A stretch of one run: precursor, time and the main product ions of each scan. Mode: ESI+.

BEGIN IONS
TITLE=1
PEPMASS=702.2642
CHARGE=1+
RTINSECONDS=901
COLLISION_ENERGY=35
532.329 6
664.638 18
685.715 22
686.722 100
END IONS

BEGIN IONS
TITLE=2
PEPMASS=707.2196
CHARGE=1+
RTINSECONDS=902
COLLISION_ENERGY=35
365.217 100
366.248 38
END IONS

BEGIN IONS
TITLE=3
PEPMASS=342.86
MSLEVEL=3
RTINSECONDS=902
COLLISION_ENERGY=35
324.553 100
325.262 25
END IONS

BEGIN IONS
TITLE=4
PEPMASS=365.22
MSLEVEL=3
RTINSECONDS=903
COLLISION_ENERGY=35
185.097 7
203.107 11
245.166 7
275.073 14
287.322 20
305.087 100
306.311 8
330.392 9
347.198 87
END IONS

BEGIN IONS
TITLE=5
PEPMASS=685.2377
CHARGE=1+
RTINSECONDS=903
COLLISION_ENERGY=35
258.825 4
306.882 4
325.004 34
342.306 7
343.043 100
430.331 3
449.356 6
487.054 31
503.659 3
504.860 7
627.955 3
639.984 3
648.933 22
666.932 86
END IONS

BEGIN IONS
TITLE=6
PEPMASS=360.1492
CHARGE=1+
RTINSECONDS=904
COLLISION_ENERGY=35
162.826 3
288.696 3
306.875 7
324.793 17
342.956 100
END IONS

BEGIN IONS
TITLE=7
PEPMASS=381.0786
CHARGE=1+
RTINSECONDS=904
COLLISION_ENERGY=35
174.994 33
260.941 15
290.888 100
363.125 17
END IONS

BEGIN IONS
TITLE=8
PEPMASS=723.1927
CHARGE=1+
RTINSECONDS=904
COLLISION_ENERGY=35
375.265 6
381.136 100
483.325 4
END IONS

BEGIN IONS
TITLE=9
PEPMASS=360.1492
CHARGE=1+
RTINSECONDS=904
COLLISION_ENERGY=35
164.000 6
273.160 2
281.214 3
289.765 3
325.107 5
325.814 25
341.998 7
343.914 100
352.684 6
END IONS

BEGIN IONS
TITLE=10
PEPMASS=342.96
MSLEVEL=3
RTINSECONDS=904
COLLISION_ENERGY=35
162.709 32
324.865 100
END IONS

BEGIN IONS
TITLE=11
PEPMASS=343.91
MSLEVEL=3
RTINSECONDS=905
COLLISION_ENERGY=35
135.929 85
201.103 15
301.803 100
325.386 21
END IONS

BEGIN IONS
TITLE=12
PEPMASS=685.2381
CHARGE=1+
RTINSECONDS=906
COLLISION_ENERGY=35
306.208 2
307.028 14
324.952 59
343.016 100
479.232 6
486.724 5
546.948 24
565.314 3
649.076 56
666.184 6
666.899 67
671.203 3
END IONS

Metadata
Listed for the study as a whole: food metagenome, blank sample
MS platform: LTQ-FT (Thermo Fisher Scientific)
Sample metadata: food: Yogurt; organism: food metagenome
Title: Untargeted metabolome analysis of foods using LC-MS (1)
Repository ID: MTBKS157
